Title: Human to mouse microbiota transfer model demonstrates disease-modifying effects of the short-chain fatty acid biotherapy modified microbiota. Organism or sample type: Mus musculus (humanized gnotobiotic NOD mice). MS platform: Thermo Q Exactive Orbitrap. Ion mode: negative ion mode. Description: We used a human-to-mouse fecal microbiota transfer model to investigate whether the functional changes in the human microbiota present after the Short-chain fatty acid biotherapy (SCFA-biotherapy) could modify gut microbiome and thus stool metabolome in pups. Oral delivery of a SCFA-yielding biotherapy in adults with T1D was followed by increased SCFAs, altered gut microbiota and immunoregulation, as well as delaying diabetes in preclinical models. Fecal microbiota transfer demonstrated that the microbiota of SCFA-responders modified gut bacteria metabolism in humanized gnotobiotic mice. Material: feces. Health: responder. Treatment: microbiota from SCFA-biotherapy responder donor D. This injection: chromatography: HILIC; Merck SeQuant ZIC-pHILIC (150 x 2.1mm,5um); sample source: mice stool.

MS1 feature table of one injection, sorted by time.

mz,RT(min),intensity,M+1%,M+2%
103.0147,16.49,5.9e5,-,-
102.9901,16.49,4.3e5,-,-
332.1109,16.49,3.7e5,-,-
323.1456,16.51,2.1e6,-,-
276.0721,16.51,1.4e6,11,-
327.0829,16.51,1.3e6,17,-
156.9134,16.51,4.2e5,-,-
389.1672,16.51,4.1e5,-,-
238.8870,16.51,2.8e5,-,-
274.1045,16.51,2.6e5,-,-
322.0774,16.52,6.1e5,-,-
398.8171,16.54,5.6e5,-,-
117.9628,16.54,4.0e5,-,-
241.0230,16.55,3.8e5,-,-
295.1296,16.55,3.6e5,-,-
175.0246,16.57,2.1e6,8,-
367.1981,16.57,1.3e6,19,-
364.1721,16.57,4.3e5,17,-
270.0731,16.57,4.0e5,-,-
203.0671,16.58,1.9e6,9,-
389.1314,16.58,6.4e5,-,-
162.9474,16.60,1.5e6,-,-
261.1453,16.60,9.1e5,-,-
282.8876,16.60,3.1e5,-,-
405.1538,16.60,2.8e5,-,-
276.8534,16.62,7.3e5,-,-
274.1407,16.62,6.6e5,-,-
292.8274,16.62,6.4e5,-,-
338.8156,16.62,4.3e5,-,-
187.0246,16.62,4.2e5,-,-
298.8614,16.63,1.2e6,-,-
202.1194,16.63,3.6e5,-,-
336.8180,16.65,1.2e6,-,-
141.9735,16.65,6.7e5,-,-
436.7730,16.65,5.3e5,-,-
254.8723,16.65,3.7e5,-,-
262.9032,16.65,3.6e5,-,-
243.0508,16.65,3.2e5,-,-
133.0226,16.65,2.6e5,-,-
154.9153,16.66,2.7e6,-,-
182.9311,16.66,1.4e6,-,-
374.7725,16.66,4.2e5,-,-
469.2029,16.66,2.9e5,37,-
300.8593,16.66,2.8e5,-,-
218.9136,16.66,2.6e5,-,-
260.9054,16.68,2.0e6,-,-
170.9698,16.68,3.0e5,-,-
347.1093,16.69,6.2e5,-,-
222.8848,16.69,4.3e5,-,-
358.7988,16.69,3.9e5,-,-
172.9255,16.69,3.4e5,-,-
353.0717,16.71,8.6e5,-,-
200.9417,16.71,8.5e5,-,-
156.9390,16.71,3.7e5,-,-
118.9575,16.72,1.9e6,-,-
216.9156,16.72,1.4e6,-,-
200.9030,16.72,7.4e5,-,-
97.9837,16.72,4.3e5,-,-
316.0789,16.72,3.4e5,-,-
162.9536,16.72,2.9e5,-,-
229.0463,16.72,2.7e5,-,-
238.8588,16.74,1.6e6,-,-
451.3284,16.74,1.3e6,-,-
713.4731,16.74,7.7e5,-,-
320.8440,16.74,4.8e5,-,-
331.1258,16.74,3.7e5,-,-
280.0126,16.74,3.5e5,-,-
140.9787,16.74,3.1e5,-,-
133.0245,16.74,2.9e5,-,-
193.0351,16.77,2.6e6,8,-
119.0016,16.78,3.3e5,-,-
420.7994,16.78,2.5e5,-,-
172.9169,16.80,1.8e6,-,-
254.8609,16.80,6.5e5,-,-
677.4957,16.80,5.2e5,38,-
177.9312,16.80,4.8e5,-,-
452.3316,16.80,4.0e5,-,-
714.4756,16.80,3.0e5,-,-
203.1036,16.80,2.6e5,-,-
255.0751,16.83,1.5e6,11,5
273.0615,16.83,1.2e6,13,-
345.2140,16.86,7.2e5,-,-
513.3286,16.86,6.8e5,-,-
356.0503,16.86,3.8e5,-,-
194.9967,16.86,2.7e5,-,-
180.0594,16.88,2.6e5,-,-
283.0813,16.89,5.5e5,-,-
245.1253,16.91,2.3e6,13,-
279.0142,16.91,5.5e5,-,-
432.1374,16.91,3.9e5,19,-
394.1835,16.91,3.2e5,-,-
318.0942,16.92,1.5e6,18,-
189.0515,16.92,7.8e5,-,-
739.4963,16.92,3.3e5,-,-
306.1128,16.94,4.2e5,-,-
158.5434,16.94,3.5e5,-,-
156.9518,16.94,3.2e5,-,-
285.0858,16.94,2.6e5,-,-
275.0884,16.95,5.4e5,-,-
247.1297,16.97,1.2e6,-,-
504.1643,16.97,2.6e5,-,-
241.0022,16.98,1.1e6,10,-
307.1146,16.98,3.1e5,-,-
289.1517,17.01,1.0e6,16,-
307.0717,17.01,7.5e5,-,-
397.2088,17.01,5.7e5,-,-
277.1402,17.01,4.8e5,-,-
503.1611,17.03,1.2e6,-,-
182.0127,17.03,3.1e5,-,-
360.1347,17.03,3.1e5,-,-
253.0384,17.04,6.1e5,-,-
317.2165,17.04,4.7e5,-,-
335.0917,17.04,3.6e5,-,-
477.0394,17.04,3.2e5,-,-
493.0140,17.06,6.3e5,-,-
317.0967,17.06,4.5e5,-,-
395.0565,17.06,4.1e5,-,-
351.0385,17.06,3.5e5,-,-
393.0580,17.07,2.5e6,-,-
377.0851,17.07,9.3e5,-,-
233.1138,17.07,5.0e5,-,-
217.0352,17.07,4.1e5,-,-
455.0580,17.09,8.2e5,20,-
371.2182,17.09,6.1e5,-,-
635.2997,17.11,1.7e6,34,8
90.9712,17.11,1.5e6,-,-
336.9845,17.11,4.5e5,-,-
515.1243,17.11,4.0e5,-,-
283.0549,17.11,3.4e5,-,-
343.0890,17.11,3.0e5,-,-
263.1147,17.11,2.6e5,-,-
673.2552,17.12,8.0e5,29,-
394.0610,17.12,3.3e5,-,-
711.2096,17.12,3.3e5,-,-
243.0620,17.14,2.1e6,11,-
299.0287,17.14,1.6e6,11,8
487.3051,17.14,1.6e6,-,-
375.1154,17.14,1.2e6,-,-
299.1359,17.14,6.8e5,-,-
579.2262,17.14,5.3e5,-,-
291.1559,17.14,5.0e5,-,-
617.1804,17.14,2.6e5,-,-
450.2091,17.15,9.3e5,-,-
130.0326,17.15,7.9e5,-,-
259.0227,17.15,4.1e5,-,-
797.2552,17.15,3.1e5,-,-
665.2139,17.17,9.8e5,-,-
400.1467,17.18,7.3e5,21,-
317.1854,17.18,5.9e5,-,-
317.2083,17.18,4.9e5,-,-
438.1254,17.18,4.3e5,-,-
317.0736,17.18,3.8e5,-,-
715.4714,17.20,3.1e5,47,-
390.1459,17.20,2.7e5,-,-
333.1413,17.21,3.3e5,-,-
322.0777,17.23,1.0e6,-,-
96.9696,17.24,9.0e5,-,-
304.0784,17.24,6.8e5,-,-
325.1072,17.26,1.5e6,12,-
666.2168,17.29,2.9e5,31,-
348.1049,17.30,5.1e5,16,-
191.0196,17.30,2.5e5,-,-
260.0774,17.32,3.4e5,-,-
345.1085,17.35,2.8e5,-,-
451.1910,17.36,5.5e5,-,-
423.1987,17.36,4.0e5,-,-
276.0724,17.36,3.2e5,14,-
827.2662,17.38,3.3e5,39,-
275.1361,17.40,7.4e5,13,-
226.0355,17.40,4.9e5,-,-
276.1201,17.40,4.5e5,-,-
361.1003,17.40,3.0e5,-,-
458.1119,17.40,3.0e5,-,-
251.1399,17.41,4.0e5,-,-
411.1079,17.41,2.7e5,-,-
351.0978,17.43,2.7e5,-,-
359.1196,17.43,2.7e5,-,-
315.1310,17.43,2.6e5,-,-
420.1554,17.44,2.2e6,18,7
398.1922,17.44,5.1e5,-,-
307.0601,17.46,3.2e5,-,-
179.0560,17.47,8.2e5,-,-
740.4939,17.47,4.4e5,40,-
182.9967,17.47,2.8e5,-,-
318.0945,17.49,4.1e5,18,-
419.0639,17.49,2.6e5,-,-
381.1081,17.50,2.6e6,14,5
190.0506,17.52,3.9e5,15,-
278.0450,17.52,3.6e5,-,-
479.1989,17.55,8.5e5,-,-
341.1087,17.55,7.4e5,-,-
261.1456,17.61,5.1e5,-,-
268.0575,17.61,3.1e5,-,-
275.0885,17.64,1.1e6,12,3
261.0727,17.66,1.0e6,11,4
188.0200,17.66,4.2e5,-,-
225.0855,17.67,9.0e5,10,-
456.1355,17.67,5.7e5,-,-
241.0593,17.69,8.1e5,-,-
436.1933,17.69,4.3e5,20,-
319.1622,17.71,1.1e6,16,-
331.0785,17.72,4.9e5,17,-
258.0617,17.72,2.6e5,-,-
333.1412,17.72,2.5e5,-,-
305.0335,17.74,2.0e6,14,4
233.1141,17.74,1.2e6,11,-
372.1045,17.74,7.8e5,15,-
213.0073,17.75,8.2e5,7,-
251.0229,17.75,4.7e5,-,-
422.1778,17.78,3.6e5,11,-
323.1458,17.78,3.4e5,18,-
241.0119,17.83,1.1e6,8,-
205.0351,17.83,4.0e5,-,-
377.1675,17.85,3.8e5,17,-
454.2052,17.86,2.0e6,21,-
369.0671,17.88,7.3e5,15,-
358.0890,17.88,6.2e5,15,-
260.1250,17.88,5.8e5,11,-
305.1469,17.88,3.6e5,13,-
219.0985,17.88,2.8e5,-,-
246.0618,17.91,1.2e6,10,-
379.0927,17.91,2.7e5,-,-
325.0714,17.92,3.3e5,20,-
289.0681,17.96,4.3e5,14,-
386.0840,17.97,3.1e5,-,-
178.9655,17.99,8.2e5,6,-
249.0042,17.99,2.5e5,14,-
152.9862,18.00,6.2e5,-,-
274.0568,18.02,1.6e6,11,-
288.1313,18.02,3.0e5,-,-
199.9692,18.16,3.5e5,-,-
243.0179,18.17,1.3e6,6,4
225.0074,18.17,6.4e5,8,-
381.1081,18.22,5.8e5,18,-
339.0867,18.22,4.2e5,-,-
96.9600,18.24,1.1e6,-,-
359.1245,18.24,9.5e5,21,-
244.1665,18.32,8.0e5,-,-
318.0945,18.33,2.6e5,-,-
168.9811,18.36,1.1e6,4,-
514.3244,18.38,1.1e6,29,-
357.1395,18.38,4.6e5,15,-
253.0022,18.38,3.3e5,10,-
96.9600,18.39,2.1e6,-,-
241.0023,18.39,4.8e5,8,6
244.0461,18.44,6.6e5,-,-
189.0404,18.44,3.4e5,-,-
262.0567,18.47,7.7e5,10,-
96.9696,18.50,6.7e5,-,-
205.0352,18.54,5.3e5,-,-
173.0090,18.66,1.2e6,8,-
129.0192,18.66,3.5e5,-,-
279.0178,18.68,1.0e6,12,4
281.0306,18.68,9.5e5,13,-
88.9879,18.68,7.6e5,-,-
390.1152,18.68,5.4e5,-,-
111.0086,18.68,2.7e5,-,-
182.9967,18.69,8.2e5,5,5
268.0460,18.69,3.5e5,-,-
358.0892,18.71,4.5e5,13,-
96.9695,18.72,7.1e5,-,-
301.0233,18.72,5.9e5,11,-
198.9917,18.72,5.8e5,-,-
220.9760,18.74,7.4e5,-,-
260.0409,18.74,4.8e5,12,-
157.0141,18.74,3.5e5,-,-
376.0994,18.75,7.0e5,17,-
88.9879,18.77,1.1e6,-,-
194.9273,18.77,1.1e6,-,-
216.9091,18.77,7.0e5,-,-
208.9760,18.77,3.8e5,-,-
118.9419,18.79,2.1e6,-,-
285.0282,18.79,4.4e5,-,-
152.9175,18.82,7.7e5,-,-
98.9558,18.82,5.8e5,-,-
158.9344,18.82,4.4e5,-,-
234.9917,18.82,3.1e5,-,-
355.0338,18.83,5.3e5,15,-
264.0182,18.83,4.6e5,-,-
138.9706,19.04,9.1e5,-,-
349.1614,19.10,7.7e5,17,3
317.0512,19.10,6.9e5,15,-
344.0733,19.12,3.4e5,13,-
259.0128,19.18,3.7e5,9,-
381.1082,19.21,5.6e5,-,-
210.9917,19.24,9.8e5,7,5
96.9601,19.29,2.3e6,-,-
295.0491,19.33,3.1e5,12,-
261.0073,19.40,4.5e5,10,-
254.0128,19.46,9.0e5,13,-
197.0090,19.57,2.9e5,-,-
168.9811,19.62,1.5e6,4,5
302.0516,19.68,9.3e5,13,3
96.9696,19.74,6.2e5,-,-
353.2191,19.81,2.5e5,-,-
298.0236,19.84,3.9e5,10,-
237.0073,19.84,2.7e5,-,-
313.1556,19.96,2.8e5,28,-
96.9599,20.06,1.5e6,-,-
740.4932,20.07,4.7e5,-,-
489.3025,20.07,4.2e5,30,-
96.9599,20.12,1.5e6,-,-
288.0359,20.12,2.6e5,12,-
487.3051,20.14,1.2e6,30,-
514.3241,20.15,1.5e6,30,-
713.4731,20.17,4.4e5,-,-
239.1013,20.21,4.2e5,11,-
329.1339,20.25,3.1e5,-,-
145.0977,20.28,5.9e5,-,-
217.1191,20.29,2.6e5,-,-
261.0072,20.31,1.5e6,-,-
96.9599,20.35,1.4e6,-,-
96.9599,20.40,1.3e6,-,-
96.9599,20.48,1.3e6,-,-
96.9696,20.51,6.4e5,-,-
334.0349,20.51,3.7e5,14,-
397.1028,20.56,2.9e5,-,-
338.1720,20.59,2.6e5,19,-
197.0090,20.73,1.4e6,9,-
399.2358,20.78,7.9e5,22,4
241.0022,20.81,2.6e5,-,-
245.0123,20.83,1.4e6,11,4
355.2096,20.84,9.8e5,17,3
201.1355,20.84,3.1e5,10,-
344.1823,20.86,2.8e5,18,-
96.9600,20.91,1.2e6,-,-
429.2465,20.91,3.4e5,27,-
351.2034,20.97,5.3e5,-,-
381.2132,20.98,4.2e5,23,-
326.1718,21.03,4.9e5,16,-
467.2233,21.03,3.4e5,23,-
398.1927,21.08,4.9e5,21,-
427.2305,21.09,4.1e5,19,-
247.1297,21.09,2.5e5,-,-
251.1012,21.11,2.7e5,13,-
229.1191,21.12,2.7e5,-,-
416.2034,21.14,2.5e5,23,-
96.9599,21.17,1.2e6,-,-
161.0930,21.30,8.0e5,8,-
330.1668,21.30,2.8e5,14,-
432.1980,21.34,1.7e6,22,4
342.1665,21.34,1.0e6,16,3
237.1242,21.38,3.1e5,13,-
131.0824,21.42,6.1e5,6,-
96.9599,21.44,8.9e5,-,-
244.1665,21.44,2.6e5,-,-
287.1360,21.50,3.4e5,15,-
227.1147,21.52,3.9e5,11,-
339.1289,21.58,3.7e5,13,8
134.8945,21.69,3.1e5,-,-
116.9284,21.71,1.0e6,-,-
194.9056,21.72,4.1e5,-,-
183.1249,22.14,3.3e5,-,-
96.9696,22.15,7.1e5,-,-
96.9600,22.18,7.3e5,-,-
203.0886,22.18,2.8e5,16,-
219.0661,22.20,7.0e5,7,-
185.0905,22.20,3.4e5,7,-
172.9577,22.36,5.0e5,-,-
96.9600,22.70,6.4e5,-,-
330.9797,22.70,5.8e5,11,10
164.9862,22.71,3.6e5,-,-
270.9587,22.78,3.3e5,8,11
96.9600,23.44,6.3e5,-,-
514.3240,23.44,2.5e5,28,-
131.0825,23.45,8.0e5,5,-
195.0861,23.48,4.6e5,6,-
174.1076,23.50,5.5e5,-,-
229.0616,23.50,3.4e5,-,-
183.1124,23.53,4.4e5,-,-
106.0409,24.38,2.6e5,-,-
140.9655,25.48,2.6e5,-,-
148.9617,25.82,3.6e5,-,-
134.9611,25.87,5.3e5,-,-
164.9392,26.16,3.8e5,-,-
256.8902,26.22,4.3e5,-,-
190.9185,26.22,3.6e5,-,-
222.9147,26.82,6.4e5,-,-
156.9430,26.90,1.7e6,-,-
252.8921,26.90,2.5e5,-,-
262.9071,26.99,2.5e5,-,-
146.9658,27.07,1.6e6,-,-
167.9315,27.07,8.0e5,-,-
169.9286,27.07,2.8e5,-,-
114.0195,27.10,3.7e5,-,-
100.0039,27.10,3.2e5,-,-
96.0089,27.10,2.7e5,-,-
293.1756,27.12,2.5e6,20,3
98.9667,27.12,7.4e5,-,-
99.0198,27.12,4.4e5,-,-
96.9696,27.14,1.9e6,-,-
208.9344,27.14,1.4e6,-,-
236.1051,27.14,7.0e5,16,-
210.9313,27.14,5.6e5,-,-
125.0355,27.14,4.9e5,-,-
166.9835,27.14,4.7e5,-,-
126.0559,27.14,2.6e5,-,-
235.9533,27.15,2.1e6,-,-
98.0246,27.15,7.1e5,-,-
313.9306,27.15,6.6e5,19,8
